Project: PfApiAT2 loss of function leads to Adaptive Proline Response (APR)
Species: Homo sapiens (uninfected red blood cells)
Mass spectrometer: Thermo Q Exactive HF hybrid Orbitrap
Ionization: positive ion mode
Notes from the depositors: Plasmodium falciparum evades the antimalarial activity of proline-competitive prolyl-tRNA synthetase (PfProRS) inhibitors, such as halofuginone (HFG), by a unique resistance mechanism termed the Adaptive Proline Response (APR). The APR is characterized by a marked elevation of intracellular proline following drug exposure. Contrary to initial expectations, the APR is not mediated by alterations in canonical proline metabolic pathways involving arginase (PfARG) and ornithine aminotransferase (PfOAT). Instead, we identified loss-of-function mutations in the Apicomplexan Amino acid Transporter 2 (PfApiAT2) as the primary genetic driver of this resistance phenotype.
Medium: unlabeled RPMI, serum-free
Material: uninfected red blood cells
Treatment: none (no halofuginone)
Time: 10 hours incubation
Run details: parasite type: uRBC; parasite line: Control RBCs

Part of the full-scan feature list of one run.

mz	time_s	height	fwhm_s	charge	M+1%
144.982	553	1.1e6	4	-	-
84.960	553	1.7e6	2	-	-
190.107	553	2.4e5	4	-	-
124.087	554	1.0e6	1	-	-
146.165	554	1.6e6	6	-	-
375.223	554	7.1e5	6	1	14
124.087	555	1.2e6	2	-	-
132.102	557	5.5e5	2	-	-
143.154	557	3.3e5	128	-	-
75.100	557	1.1e6	5	-	-
157.170	557	6.5e5	4	1	11
186.214	557	4.7e5	3	-	-
187.218	557	2.6e5	4	1	19
124.087	558	1.1e6	3	-	-
138.055	558	3.5e5	3	-	-
215.139	558	2.5e5	4	-	-
132.102	558	1.2e6	1	-	-
186.213	559	5.2e5	12	-	-
197.101	559	5.1e5	5	1	9
187.218	559	2.4e5	3	-	-
167.013	559	1.8e6	7	-	-
143.997	559	9.1e5	13	-	-
292.197	559	9.0e5	3	1	17
276.101	559	5.0e5	5	1	13
176.116	559	3.0e5	4	-	-
144.982	559	8.9e5	16	-	-
124.087	561	9.4e5	1	-	-
318.213	561	2.9e5	5	-	-
163.133	563	2.1e6	6	-	-
200.128	563	2.0e6	4	1	11
146.165	563	1.9e6	11	-	-
203.150	563	1.1e6	5	1	8
124.087	563	1.1e6	5	-	-
166.084	563	5.5e5	5	1	12
186.213	563	5.3e5	5	-	-
107.070	563	4.1e5	18	-	-
152.118	563	3.1e5	8	-	-
187.218	563	2.8e5	3	1	17
83.060	563	3.3e5	1	-	-
102.128	564	1.8e6	2	1	10
182.058	564	3.1e5	4	-	-
100.112	564	2.8e5	16	-	-
133.097	564	5.8e5	1	-	-
664.116	564	4.3e5	8	-	-
118.065	565	8.6e5	2	-	-
133.097	565	1.2e6	1	-	-
75.100	566	9.9e5	5	-	-
186.214	566	4.8e5	5	-	-
215.089	566	3.4e5	1	-	-
187.218	566	2.7e5	7	-	-
163.133	566	2.0e6	2	-	-
167.013	566	1.6e6	5	-	-
186.233	566	2.5e5	17	-	-
145.105	566	1.7e6	2	-	-
214.080	566	4.0e5	27	-	-
70.065	566	3.2e5	1	-	-
123.056	567	5.9e5	14	-	-
146.165	567	1.8e6	4	-	-
115.087	568	1.2e6	1	1	6
155.079	568	2.3e5	6	-	-
147.076	569	2.7e5	168	-	-
157.080	570	3.9e5	10	-	-
70.065	571	2.6e5	2	-	-
163.133	571	1.9e6	5	-	-
147.113	571	1.5e6	2	-	-
167.013	571	1.3e6	1	-	-
124.087	571	9.9e5	3	-	-
178.059	571	4.6e5	9	-	-
110.071	572	6.2e5	10	1	8
186.212	572	4.9e5	4	-	-
133.097	572	1.6e6	5	-	-
118.065	573	8.5e5	5	-	-
163.133	573	1.8e6	1	-	-
187.218	573	2.5e5	5	-	-
148.116	573	2.5e5	5	-	-
179.005	573	3.1e5	4	-	-
130.086	573	2.0e6	2	1	7
89.107	574	2.5e5	6	-	-
72.081	574	9.6e5	5	-	-
75.100	575	9.7e5	7	-	-
431.133	575	9.9e5	14	-	-
124.087	575	8.6e5	2	-	-
102.128	576	1.9e6	1	-	-
187.218	576	2.4e5	1	-	-
102.128	577	2.1e6	2	-	-
72.081	577	8.2e5	3	-	-
83.060	577	3.7e5	16	-	-
100.112	577	2.4e5	34	-	-
431.635	578	5.2e5	14	-	-
187.218	578	2.3e5	1	-	-
75.100	578	9.9e5	7	-	-
141.958	578	7.7e5	20	-	-
72.081	578	5.8e5	2	-	-
171.149	578	5.2e5	350	-	-
124.087	578	9.2e5	3	-	-
118.065	578	8.5e5	5	-	-
72.081	579	4.4e5	3	-	-
163.133	580	2.1e6	9	-	-
146.165	580	2.1e6	11	-	-
124.087	580	1.0e6	1	-	-
